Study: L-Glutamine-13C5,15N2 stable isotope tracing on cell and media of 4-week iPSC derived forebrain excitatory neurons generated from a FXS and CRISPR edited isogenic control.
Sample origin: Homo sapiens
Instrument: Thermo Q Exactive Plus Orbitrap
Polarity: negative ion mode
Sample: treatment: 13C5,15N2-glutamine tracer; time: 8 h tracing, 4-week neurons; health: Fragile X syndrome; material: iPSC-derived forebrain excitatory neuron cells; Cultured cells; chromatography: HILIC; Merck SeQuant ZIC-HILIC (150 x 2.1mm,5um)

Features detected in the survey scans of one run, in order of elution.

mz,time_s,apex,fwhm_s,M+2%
224.094,354,1.7e5,6,-
178.073,354,1.7e5,6,-
217.073,354,1.7e5,7,-
212.057,354,1.7e5,7,-
108.032,354,1.7e5,7,-
207.088,354,1.6e5,9,-
144.045,354,1.6e5,21,-
252.100,354,1.6e5,3,-
201.089,354,1.4e5,7,-
227.104,354,1.4e5,3,-
72.992,354,1.3e5,7,-
144.019,354,1.3e5,7,-
499.168,354,1.2e5,19,-
219.088,354,1.2e5,6,-
155.045,354,1.2e5,10,-
158.054,354,1.2e5,10,-
220.084,354,1.2e5,6,-
73.016,354,1.2e5,16,-
152.082,354,1.1e5,6,-
192.077,354,1.1e5,6,-
79.956,355,2.2e5,16,-
124.990,355,1.2e5,9,-
146.024,355,1.1e5,23,-
354.060,355,1.1e5,13,-
121.028,357,2.8e5,9,-
119.034,357,2.7e5,14,-
193.035,357,2.6e5,13,-
135.970,358,1.0e5,13,-
267.066,361,8.3e5,13,8
489.035,361,1.5e5,19,14
117.020,362,5.2e5,6,-
143.035,362,3.4e5,16,-
226.073,362,3.2e5,8,-
71.012,362,2.5e5,19,-
197.083,362,2.2e5,11,-
207.088,362,2.2e5,13,-
188.082,362,1.7e5,49,-
195.067,362,1.7e5,13,-
79.956,362,1.6e5,17,-
106.044,362,1.6e5,7,-
149.071,362,1.5e5,16,-
281.116,362,1.4e5,6,-
106.043,362,1.2e5,7,-
110.071,362,1.0e5,10,-
360.971,363,1.1e5,10,-
182.056,364,2.5e5,20,-
152.082,364,1.7e5,43,-
164.065,364,1.6e5,30,-
106.036,364,1.6e5,13,-
156.066,364,1.0e5,24,-
175.098,364,1.0e5,16,-
299.079,365,4.5e5,20,-
299.066,365,2.0e5,23,-
155.045,367,2.0e5,43,-
160.051,370,9.8e5,14,-
146.035,370,9.6e5,13,-
173.082,370,9.3e5,31,-
116.024,370,9.3e5,13,-
216.089,370,9.1e5,13,-
119.024,370,9.0e5,14,-
137.035,370,8.8e5,24,-
213.089,370,8.8e5,13,-
173.046,370,8.8e5,16,-
210.078,370,8.1e5,14,-
108.055,370,8.0e5,31,-
184.062,370,7.5e5,13,-
134.071,370,7.2e5,30,-
152.046,370,6.8e5,13,-
135.055,370,6.8e5,79,-
158.046,370,6.8e5,13,-
201.078,370,6.7e5,14,-
183.067,370,6.7e5,13,-
185.082,370,6.7e5,13,-
164.046,370,6.6e5,13,-
96.055,370,6.5e5,49,-
161.082,370,6.2e5,13,-
117.020,370,6.1e5,7,-
174.066,370,6.0e5,13,-
150.030,370,5.8e5,30,-
200.094,370,5.8e5,13,-
123.019,370,5.8e5,16,-
120.019,370,5.8e5,13,-
212.094,370,5.7e5,14,-
191.057,370,5.6e5,13,-
89.013,370,5.5e5,14,-
155.035,370,5.5e5,13,-
160.062,370,5.4e5,13,-
139.050,370,5.2e5,50,-
165.077,370,5.2e5,13,-
138.030,370,5.0e5,29,-
188.057,370,4.9e5,14,-
200.057,370,4.9e5,11,-
199.062,370,4.9e5,11,-
156.056,370,4.9e5,14,-
164.082,370,4.8e5,31,-
174.078,370,4.7e5,33,-
135.067,370,4.7e5,31,-
162.078,370,4.6e5,13,-
203.093,370,4.6e5,30,-
255.100,370,4.5e5,7,-
